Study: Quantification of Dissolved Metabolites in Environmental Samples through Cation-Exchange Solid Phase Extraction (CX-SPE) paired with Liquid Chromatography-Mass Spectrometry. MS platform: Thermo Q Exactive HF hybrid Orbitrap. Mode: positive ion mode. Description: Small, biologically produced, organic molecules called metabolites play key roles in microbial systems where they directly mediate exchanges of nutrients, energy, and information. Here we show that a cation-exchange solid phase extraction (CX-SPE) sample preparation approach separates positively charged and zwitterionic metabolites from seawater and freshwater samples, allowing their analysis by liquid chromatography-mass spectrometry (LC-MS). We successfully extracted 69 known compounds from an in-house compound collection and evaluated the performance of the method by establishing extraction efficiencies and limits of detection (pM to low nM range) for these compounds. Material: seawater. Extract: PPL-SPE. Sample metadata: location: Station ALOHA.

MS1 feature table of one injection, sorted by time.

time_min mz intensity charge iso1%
10.07 352.047 2.9e4 - -
10.07 145.985 2.8e4 - -
10.07 135.047 2.6e4 - -
10.07 461.139 2.5e4 - -
10.07 467.147 2.3e4 - -
10.07 184.060 2.3e4 - -
10.07 284.113 2.2e4 - -
10.07 340.123 1.9e4 - -
10.07 223.063 1.7e4 - -
10.09 397.974 2.2e4 - -
10.09 406.171 1.6e4 - -
10.10 222.113 2.0e4 - -
10.12 339.621 5.8e4 - -
10.12 266.173 1.7e4 - -
10.12 470.205 1.6e4 - -
10.12 220.169 1.6e4 - -
10.13 277.089 1.9e4 - -
10.13 315.301 1.7e4 - -
10.13 103.956 1.6e4 - -
10.15 168.946 2.2e4 - -
10.16 252.049 5.4e4 - -
10.16 240.108 4.5e4 - -
10.16 179.065 2.5e4 - -
10.16 279.159 2.1e4 - -
10.16 180.044 2.0e4 - -
10.16 104.107 2.0e4 - -
10.16 189.020 1.8e4 - -
10.16 449.338 1.8e4 - -
10.16 335.158 1.6e4 - -
10.18 266.102 5.2e4 - -
10.18 129.041 3.2e4 - -
10.18 133.063 2.7e4 - -
10.18 92.071 2.2e4 - -
10.18 180.102 2.1e4 - -
10.18 226.211 1.8e4 - -
10.18 165.068 1.7e4 - -
10.20 242.223 2.8e4 - -
10.20 122.060 1.9e4 - -
10.21 174.011 8.5e4 - -
10.21 193.095 8.1e4 - -
10.21 152.029 7.1e4 - -
10.21 171.074 2.5e4 - -
10.21 142.123 2.1e4 - -
10.21 532.720 2.1e4 - -
10.21 145.076 2.1e4 - -
10.21 214.126 1.8e4 - -
10.21 254.102 1.7e4 - -
10.23 329.280 2.8e4 - -
10.24 385.099 4.0e4 - -
10.24 230.248 2.4e4 - -
10.26 156.077 1.5e5 - -
10.26 190.108 1.4e5 - -
10.26 143.118 1.4e5 - -
10.26 141.102 1.4e5 - -
10.26 202.109 1.4e5 - -
10.26 71.061 1.4e5 - -
10.26 141.113 1.4e5 - -
10.26 158.092 1.3e5 - -
10.26 180.113 1.3e5 - -
10.26 207.124 1.3e5 - -
10.26 129.066 1.3e5 - -
10.26 139.123 1.2e5 - -
10.26 153.077 1.2e5 - -
10.26 204.124 1.1e5 - -
10.26 123.092 1.1e5 - -
10.26 153.102 1.0e5 - -
10.26 143.082 1.0e5 - -
10.26 157.097 1.0e5 - -
10.26 272.970 1.0e5 - -
10.26 232.119 9.8e4 - -
10.26 134.071 9.4e4 - -
10.26 96.056 8.9e4 - -
10.26 187.108 8.8e4 - -
10.26 176.093 8.5e4 - -
10.26 141.066 8.1e4 - -
10.26 189.113 8.0e4 - -
10.26 123.055 7.6e4 - -
10.26 198.124 7.0e4 - -
10.26 236.150 6.9e4 - -
10.26 218.103 6.9e4 - -
10.26 239.149 6.9e4 - -
10.26 137.107 6.6e4 - -
10.26 354.099 6.6e4 - -
10.26 195.088 6.0e4 - -
10.26 229.119 5.9e4 - -
10.26 130.061 5.6e4 - -
10.26 151.087 5.5e4 - -
10.26 174.087 5.4e4 - -
10.26 243.135 5.0e4 - -
10.26 157.134 4.8e4 - -
10.26 302.244 4.7e4 - -
10.26 217.108 4.2e4 - -
10.26 120.056 4.1e4 - -
10.26 245.150 3.8e4 - -
10.26 132.077 3.5e4 - -
10.26 68.050 3.5e4 - -
10.28 184.108 1.1e5 - -
10.28 146.092 1.0e5 - -
10.28 69.045 9.3e4 - -
10.28 144.077 8.0e4 - -
10.28 89.035 7.9e4 - -
10.28 108.056 7.6e4 - -
10.28 162.103 7.3e4 - -
10.28 160.108 6.8e4 - -
10.28 349.994 6.7e4 - -
10.28 382.130 6.5e4 - -
10.28 155.082 5.9e4 - -
10.28 96.081 5.1e4 - -
10.28 169.097 4.5e4 - -
10.28 161.092 4.1e4 - -
10.28 135.067 3.9e4 - -
10.28 84.045 3.8e4 - -
10.28 121.076 3.7e4 - -
10.28 469.704 3.2e4 - -
10.28 84.081 3.2e4 - -
10.28 76.076 3.0e4 - -
10.28 148.097 2.5e4 - -
10.28 420.121 2.2e4 - -
10.29 115.050 3.3e4 - -
10.31 105.045 1.0e5 - -
10.31 133.063 2.9e4 - -
10.31 98.097 2.0e4 - -
10.31 101.035 1.8e4 - -
10.31 227.547 1.6e4 - -
10.32 157.170 2.8e4 - -
10.32 128.071 2.1e4 - -
10.34 329.280 2.8e4 - -
10.34 285.229 2.3e4 - -
10.34 131.126 2.1e4 - -
10.36 106.053 6.2e4 - -
10.37 453.343 5.2e4 - -
10.37 227.175 5.0e4 - -
10.37 124.041 4.2e4 - -
10.37 406.203 3.9e4 - -
10.37 355.934 3.2e4 - -
10.37 225.073 2.8e4 - -
10.37 384.221 2.7e4 - -
10.37 180.044 2.1e4 - -
10.39 432.238 2.3e4 - -
10.39 91.095 2.2e4 - -
10.39 104.107 1.9e4 - -
10.39 176.139 1.7e4 - -
10.39 254.102 1.7e4 - -
10.40 422.184 2.1e4 - -
10.40 313.143 1.8e4 - -
10.40 302.305 1.7e4 - -
10.40 112.040 1.6e4 - -
10.44 112.062 8.4e4 - -
10.44 120.056 3.4e4 - -
10.44 277.089 2.5e4 - -
10.44 421.200 2.0e4 - -
10.44 475.704 1.8e4 - -
10.45 205.068 4.8e4 - -
10.45 256.059 4.3e4 - -
10.45 195.076 3.1e4 - -
10.45 142.123 2.0e4 - -
10.45 67.030 2.0e4 - -
10.45 85.051 1.8e4 - -
10.48 106.053 5.2e4 - -
10.48 133.063 2.3e4 - -
10.50 174.124 1.7e4 - -
10.50 220.119 1.6e4 - -
10.51 352.047 2.7e4 - -
10.51 169.097 2.3e4 - -
10.51 170.118 2.1e4 - -
10.53 209.043 9.4e4 - -
10.53 139.098 6.1e4 - -
10.53 445.383 3.3e4 - -
10.53 164.093 2.9e4 - -
10.53 194.104 2.7e4 - -
10.53 208.119 2.7e4 - -
10.53 142.134 2.3e4 - -
10.53 395.125 2.3e4 - -
10.53 209.139 2.0e4 - -
10.53 166.134 1.9e4 - -
10.53 335.158 1.7e4 - -
10.53 429.198 1.6e4 - -
10.55 105.045 9.8e4 - -
10.55 185.103 2.8e4 - -
10.55 192.124 2.1e4 - -
10.55 168.077 2.1e4 - -
10.55 180.160 2.0e4 - -
10.55 173.140 1.9e4 - -
10.55 180.124 1.7e4 - -
10.56 291.069 2.0e4 - -
10.56 128.071 1.7e4 - -
10.58 233.063 2.4e4 - -
10.58 407.050 1.8e4 - -
10.60 266.173 2.4e4 - -
10.60 104.107 1.8e4 - -
10.61 226.122 6.3e4 - -
10.61 282.030 5.2e4 - -
10.63 467.147 2.7e4 - -
10.63 132.056 1.8e4 - -
10.63 111.075 1.7e4 - -
10.64 447.691 6.1e4 - -
10.64 275.277 2.5e4 - -
10.64 475.705 1.6e4 - -
10.66 106.053 6.1e4 - -
10.66 122.060 2.1e4 - -
10.66 279.159 2.1e4 - -
10.66 129.139 2.1e4 - -
10.66 430.022 2.0e4 - -
10.66 339.118 1.8e4 - -
10.66 108.081 1.8e4 - -
10.66 127.062 1.6e4 - -
10.66 113.060 1.6e4 - -
10.67 133.063 2.6e4 - -
10.67 224.100 2.6e4 - -
10.67 315.301 1.8e4 - -
10.69 139.097 2.8e4 - -
10.69 167.154 2.2e4 - -
10.69 136.994 1.9e4 - -
10.69 181.170 1.8e4 - -
10.69 138.055 1.7e4 - -
10.69 341.086 1.6e4 - -
10.72 250.107 3.1e4 - -
10.72 93.034 2.0e4 - -
10.72 229.072 1.9e4 - -
10.72 100.025 1.6e4 - -
10.74 166.975 5.2e4 - -
10.74 314.018 2.9e4 - -
10.74 313.143 2.2e4 - -
10.74 432.238 2.2e4 - -
10.74 121.029 1.8e4 - -
10.75 252.144 9.7e4 - -
10.75 133.062 2.1e4 - -
10.75 97.065 1.7e4 - -
10.75 237.076 1.7e4 - -
10.77 212.033 9.7e4 - -
10.77 216.096 2.1e4 - -
10.77 245.150 1.7e4 - -
10.77 422.184 1.7e4 - -
10.77 229.199 1.7e4 - -
10.79 431.014 8.6e4 - -
10.79 152.071 2.0e4 - -
10.79 136.076 1.9e4 - -
10.80 678.996 2.8e4 - -
10.80 215.103 1.7e4 - -
10.80 251.223 1.7e4 - -
10.83 213.094 6.7e4 - -
10.83 170.092 2.0e4 - -
10.83 130.134 2.0e4 - -
10.83 587.248 1.9e4 - -
10.83 135.044 1.8e4 - -
10.83 410.374 1.7e4 - -
10.85 90.055 4.2e4 - -
10.85 335.095 2.0e4 - -
10.85 475.705 1.8e4 - -
10.85 209.154 1.7e4 - -
10.87 105.045 9.9e4 - -
10.87 127.073 8.4e4 - -
10.87 397.974 2.1e4 - -
10.88 106.053 5.3e4 - -
10.90 412.390 1.0e5 - -
10.90 133.063 2.8e4 - -
10.90 150.112 1.7e4 - -
10.91 456.027 6.6e4 - -
10.91 283.079 2.8e4 - -
10.93 442.274 2.5e4 - -
10.93 112.040 2.3e4 - -
10.93 254.102 1.7e4 - -
10.95 232.062 2.1e4 - -
10.95 335.978 1.8e4 - -
10.95 134.118 1.6e4 - -
10.96 140.034 3.2e4 - -
11.01 311.124 3.1e4 - -
11.01 338.870 1.8e4 - -
11.03 165.991 1.8e4 - -
11.03 240.149 1.7e4 - -
11.03 337.139 1.7e4 - -
11.03 341.086 1.7e4 - -
11.04 335.158 1.7e4 - -
11.07 179.074 1.6e4 - -
11.07 113.060 1.6e4 - -
11.11 207.018 6.3e4 - -
11.11 233.063 5.5e4 - -
11.11 240.086 2.7e4 - -
11.11 410.374 2.3e4 - -
11.11 133.063 2.3e4 - -
11.11 397.398 2.2e4 - -
11.11 158.986 1.8e4 - -
11.14 211.058 2.6e4 - -
11.15 156.113 1.5e5 - -
11.15 168.113 1.5e5 - -
11.15 151.098 1.5e5 - -
11.15 145.097 1.4e5 - -
11.15 140.118 1.4e5 - -
11.15 137.082 1.4e5 - -
11.15 155.093 1.4e5 - -
11.15 139.098 1.4e5 - -
11.15 150.103 1.4e5 - -
11.15 155.129 1.3e5 - -
11.15 114.066 1.3e5 - -
11.15 99.067 1.2e5 - -
11.15 146.092 1.2e5 - -
11.15 152.118 1.2e5 - -
11.15 100.051 1.1e5 - -
11.15 170.129 1.1e5 - -
11.15 167.093 9.5e4 - -
11.15 141.077 9.4e4 - -
11.15 163.098 9.4e4 - -
11.15 154.134 9.0e4 - -
11.15 138.066 8.5e4 - -
11.15 181.108 8.5e4 - -
11.15 123.067 8.3e4 - -
11.15 141.102 8.2e4 - -
11.15 170.092 7.9e4 - -
11.15 158.092 7.7e4 - -
11.15 139.087 7.3e4 - -
11.15 144.077 6.6e4 - -
11.15 141.113 6.4e4 - -
11.15 160.108 6.4e4 - -
11.15 179.093 6.3e4 - -
11.15 193.108 6.1e4 - -
11.15 381.109 5.9e4 - -
11.15 143.082 5.8e4 - -
11.15 178.108 5.2e4 - -
11.15 175.098 4.7e4 - -
11.15 86.072 4.7e4 - -
11.15 177.113 4.6e4 - -
11.15 153.102 4.5e4 - -
11.15 207.124 4.2e4 - -
11.15 155.118 3.8e4 - -
11.15 202.108 3.7e4 - -
11.15 155.082 3.3e4 - -
11.15 137.071 3.1e4 - -
11.15 180.113 3.1e4 - -
11.15 195.088 2.9e4 - -
11.15 176.103 2.4e4 - -
11.15 68.050 2.3e4 - -
11.15 135.067 2.2e4 - -
11.15 216.124 2.0e4 - -
11.15 166.086 1.9e4 - -
11.17 233.915 1.6e4 - -
11.19 225.087 4.4e4 - -
11.24 132.077 3.6e4 - -
11.25 194.997 2.2e4 - -
11.25 180.982 1.8e4 - -
11.25 341.134 1.6e4 - -
11.27 193.002 5.1e4 - -
11.27 133.063 2.5e4 - -
11.27 108.081 2.0e4 - -
11.27 229.072 2.0e4 - -
11.27 149.060 1.9e4 - -
11.28 316.188 2.6e4 - -
11.28 115.964 2.0e4 - -
11.28 302.305 1.6e4 - -
11.30 112.062 5.5e4 - -
11.30 203.053 3.4e4 - -
11.30 70.041 2.0e4 - -
11.30 97.051 1.8e4 - -
11.30 134.118 1.7e4 - -
11.33 154.086 1.6e4 - -
11.35 141.983 2.4e4 - -
11.35 240.150 2.0e4 - -
11.36 209.154 1.7e4 - -
11.38 133.063 3.0e4 - -
11.38 213.160 1.8e4 - -
11.38 138.055 1.8e4 - -
11.38 219.047 1.7e4 - -
11.38 148.097 1.6e4 - -
11.40 105.045 8.6e4 - -
11.40 291.069 2.4e4 - -
11.40 371.092 1.9e4 - -
11.41 139.988 5.8e4 - -
11.41 312.276 3.0e4 - -
11.44 252.025 2.7e4 - -
11.44 217.089 1.6e4 - -
11.46 431.033 5.0e4 - -
11.46 453.014 4.3e4 - -
11.46 419.001 2.9e4 - -
11.46 106.050 2.9e4 - -
11.46 564.143 2.6e4 - -
11.48 141.047 6.8e4 - -
11.48 121.966 1.7e4 - -
11.49 397.019 1.1e5 1 11
11.49 474.997 3.3e4 - -
11.49 179.065 3.2e4 - -
11.49 201.037 2.3e4 - -
11.51 413.988 8.1e4 - -
11.51 352.058 5.4e4 - -
11.51 213.094 4.2e4 - -
11.51 439.211 1.8e4 - -
11.51 232.062 1.7e4 - -
11.51 175.098 1.6e4 - -
11.51 587.750 1.6e4 - -
11.52 140.057 2.9e4 - -
11.54 105.045 8.3e4 - -
11.54 412.993 1.7e4 - -
11.54 608.107 1.6e4 - -
11.57 165.991 1.8e4 - -
11.59 309.108 3.5e4 - -
11.60 105.045 8.6e4 - -
11.60 180.159 1.7e4 - -
11.62 146.092 6.3e4 - -
11.62 458.024 3.1e4 - -
11.64 245.079 4.7e4 - -
11.64 148.060 3.5e4 - -
11.70 396.916 1.9e4 - -
